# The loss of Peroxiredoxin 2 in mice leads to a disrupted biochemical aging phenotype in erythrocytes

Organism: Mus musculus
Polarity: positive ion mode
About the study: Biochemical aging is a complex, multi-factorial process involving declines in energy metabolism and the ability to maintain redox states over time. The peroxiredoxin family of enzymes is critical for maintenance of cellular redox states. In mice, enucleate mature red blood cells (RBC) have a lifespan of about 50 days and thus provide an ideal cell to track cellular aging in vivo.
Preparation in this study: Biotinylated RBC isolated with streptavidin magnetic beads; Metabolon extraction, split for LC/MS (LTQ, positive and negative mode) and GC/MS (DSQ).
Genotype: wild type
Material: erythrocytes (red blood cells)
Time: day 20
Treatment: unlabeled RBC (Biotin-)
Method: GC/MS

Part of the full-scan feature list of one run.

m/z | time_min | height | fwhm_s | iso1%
204.4 | 17.59 | 1.2e5 | 1 | -
279.7 | 17.59 | 9.1e4 | 2 | -
189.2 | 17.59 | 6.5e4 | 1 | -
343.1 | 17.60 | 1.2e5 | 6 | -
340.5 | 17.60 | 1.3e5 | 1 | -
280.4 | 17.60 | 1.1e5 | 2 | -
131.1 | 17.60 | 9.6e4 | 3 | -
268.2 | 17.60 | 8.5e4 | 3 | -
429.2 | 17.61 | 1.5e5 | 4 | -
311.2 | 17.61 | 7.7e4 | 1 | 33
197.2 | 17.61 | 7.5e4 | 1 | -
119.1 | 17.61 | 1.0e5 | 5 | -
210.1 | 17.61 | 8.6e4 | 1 | -
132.4 | 17.61 | 8.4e4 | 2 | -
415.2 | 17.61 | 7.9e4 | 3 | -
115.0 | 17.62 | 6.3e4 | 2 | -
354.6 | 17.62 | 7.4e4 | 4 | -
146.2 | 17.63 | 1.2e5 | 2 | -
340.0 | 17.63 | 8.0e4 | 2 | -
205.8 | 17.64 | 2.1e5 | 2 | -
163.0 | 17.64 | 8.3e4 | 4 | -
430.2 | 17.64 | 8.5e4 | 3 | -
415.1 | 17.64 | 6.6e4 | 1 | -
250.9 | 17.64 | 6.5e4 | 6 | -
210.0 | 17.65 | 1.4e5 | 1 | -
264.7 | 17.65 | 7.9e4 | 2 | -
340.4 | 17.65 | 1.4e5 | 2 | -
249.0 | 17.65 | 8.7e4 | 4 | -
401.1 | 17.66 | 9.3e4 | 1 | -
204.0 | 17.66 | 7.9e4 | 3 | -
328.1 | 17.66 | 6.5e4 | 1 | -
149.0 | 17.67 | 9.4e4 | 2 | -
203.2 | 17.67 | 6.3e4 | 5 | -
280.3 | 17.68 | 7.0e4 | 1 | -
194.2 | 17.68 | 6.8e4 | 2 | -
95.7 | 17.68 | 1.4e5 | 2 | -
190.4 | 17.68 | 8.0e4 | 2 | -
117.2 | 17.69 | 6.8e4 | 3 | -
222.2 | 17.69 | 6.7e4 | 2 | -
133.0 | 17.69 | 2.3e5 | 1 | -
71.2 | 17.69 | 6.7e4 | 3 | -
134.1 | 17.69 | 7.3e4 | 4 | -
295.0 | 17.70 | 8.6e4 | 4 | -
76.8 | 17.70 | 7.3e4 | 1 | -
71.8 | 17.70 | 7.9e4 | 3 | -
415.2 | 17.71 | 1.1e5 | 2 | -
326.5 | 17.71 | 8.0e4 | 3 | -
354.7 | 17.71 | 7.5e4 | 2 | -
176.0 | 17.71 | 6.7e4 | 2 | -
253.1 | 17.71 | 6.7e4 | 2 | -
146.2 | 17.72 | 7.0e4 | 1 | -
325.6 | 17.72 | 6.4e4 | 2 | -
355.2 | 17.73 | 1.8e5 | 3 | -
163.0 | 17.73 | 6.7e4 | 2 | -
430.2 | 17.73 | 8.4e4 | 2 | -
149.0 | 17.73 | 7.6e4 | 3 | -
115.0 | 17.73 | 6.9e4 | 2 | -
324.9 | 17.74 | 1.6e5 | 8 | -
134.2 | 17.74 | 6.2e4 | 2 | -
401.0 | 17.74 | 7.3e4 | 3 | -
339.9 | 17.74 | 7.2e4 | 2 | -
205.7 | 17.75 | 1.8e5 | 2 | -
279.9 | 17.75 | 7.0e4 | 2 | -
339.5 | 17.75 | 6.4e4 | 1 | -
132.8 | 17.76 | 1.8e5 | 2 | -
343.0 | 17.76 | 1.1e5 | 3 | -
190.6 | 17.76 | 1.1e5 | 2 | -
96.9 | 17.76 | 9.8e4 | 5 | -
251.1 | 17.76 | 7.6e4 | 4 | 27
278.9 | 17.76 | 7.5e4 | 2 | -
265.1 | 17.76 | 1.5e5 | 3 | -
222.2 | 17.76 | 7.9e4 | 3 | -
223.1 | 17.76 | 6.8e4 | 2 | -
429.3 | 17.77 | 1.1e5 | 3 | -
326.0 | 17.78 | 7.9e4 | 2 | -
280.3 | 17.79 | 1.3e5 | 5 | -
146.1 | 17.79 | 9.8e4 | 2 | -
204.1 | 17.79 | 7.4e4 | 3 | -
267.5 | 17.79 | 7.3e4 | 1 | -
269.1 | 17.79 | 6.8e4 | 2 | -
283.1 | 17.79 | 1.9e5 | 11 | -
190.1 | 17.79 | 7.8e4 | 3 | -
149.1 | 17.80 | 9.9e4 | 4 | -
77.1 | 17.80 | 7.4e4 | 6 | -
266.1 | 17.80 | 6.8e4 | 5 | -
78.1 | 17.80 | 6.3e4 | 1 | -
145.2 | 17.80 | 7.4e4 | 3 | -
71.8 | 17.80 | 6.8e4 | 1 | -
430.3 | 17.81 | 7.0e4 | 2 | -
118.7 | 17.82 | 6.6e4 | 3 | -
218.9 | 17.82 | 9.8e4 | 1 | -
148.3 | 17.83 | 1.5e5 | 2 | -
176.5 | 17.83 | 6.7e4 | 1 | -
206.4 | 17.83 | 2.9e5 | 2 | -
431.2 | 17.83 | 6.3e4 | 2 | -
343.4 | 17.84 | 6.8e4 | 3 | -
131.1 | 17.84 | 6.6e4 | 2 | -
177.2 | 17.84 | 9.9e4 | 2 | -
146.8 | 17.85 | 2.4e5 | 2 | -
133.1 | 17.85 | 2.3e5 | 6 | -
205.4 | 17.85 | 1.1e5 | 3 | -
340.2 | 17.85 | 8.7e4 | 1 | -
146.3 | 17.86 | 1.4e5 | 3 | -
190.6 | 17.86 | 1.3e5 | 1 | -
135.1 | 17.86 | 1.1e5 | 6 | -
430.2 | 17.86 | 1.2e5 | 2 | -
329.0 | 17.86 | 7.3e4 | 4 | -
294.9 | 17.86 | 6.9e4 | 1 | -
72.4 | 17.86 | 2.6e5 | 3 | -
280.3 | 17.86 | 1.0e5 | 4 | -
269.1 | 17.86 | 7.4e4 | 2 | 24
343.0 | 17.87 | 1.4e5 | 1 | -
206.1 | 17.87 | 2.8e5 | 3 | -
132.0 | 17.88 | 7.4e4 | 2 | -
205.0 | 17.88 | 1.3e5 | 5 | -
399.1 | 17.89 | 7.2e4 | 1 | -
253.1 | 17.89 | 6.9e4 | 2 | -
280.1 | 17.89 | 1.4e5 | 2 | -
340.4 | 17.89 | 1.3e5 | 1 | -
222.2 | 17.89 | 8.0e4 | 5 | -
429.1 | 17.90 | 1.6e5 | 3 | -
59.0 | 17.90 | 9.8e4 | 3 | -
179.1 | 17.90 | 8.2e4 | 1 | -
339.6 | 17.90 | 6.4e4 | 2 | -
145.2 | 17.90 | 6.3e4 | 1 | -
71.3 | 17.91 | 6.6e4 | 5 | -
328.1 | 17.91 | 6.4e4 | 1 | -
117.1 | 17.91 | 6.8e4 | 1 | -
326.1 | 17.92 | 9.7e4 | 7 | -
266.2 | 17.92 | 7.4e4 | 9 | -
248.8 | 17.92 | 7.2e4 | 2 | -
342.3 | 17.92 | 1.6e5 | 2 | -
96.8 | 17.93 | 1.0e5 | 2 | -
195.2 | 17.94 | 7.7e4 | 2 | -
221.2 | 17.94 | 1.6e5 | 4 | -
189.2 | 17.94 | 7.2e4 | 1 | -
356.2 | 17.94 | 6.7e4 | 2 | -
220.8 | 17.95 | 1.2e5 | 2 | -
95.4 | 17.95 | 9.7e4 | 3 | -
223.2 | 17.95 | 6.7e4 | 4 | -
118.8 | 17.96 | 9.8e4 | 3 | -
194.1 | 17.96 | 7.7e4 | 1 | -
78.1 | 17.96 | 6.9e4 | 2 | -
339.8 | 17.96 | 6.5e4 | 2 | -
415.4 | 17.96 | 6.3e4 | 3 | -
204.3 | 17.96 | 1.0e5 | 4 | -
204.7 | 17.97 | 1.2e5 | 2 | -
206.1 | 17.98 | 2.9e5 | 4 | -
163.1 | 17.98 | 7.7e4 | 5 | -
251.1 | 17.98 | 6.6e4 | 2 | -
325.9 | 17.98 | 6.5e4 | 2 | -
54.1 | 17.99 | 7.1e4 | 1 | -
93.1 | 17.99 | 6.3e4 | 2 | -
356.1 | 17.99 | 6.3e4 | 2 | -
132.7 | 18.00 | 1.5e5 | 1 | -
118.6 | 18.00 | 6.5e4 | 3 | -
268.1 | 18.01 | 8.8e4 | 3 | -
251.0 | 18.01 | 8.5e4 | 1 | -
327.5 | 18.04 | 6.5e4 | 1 | -
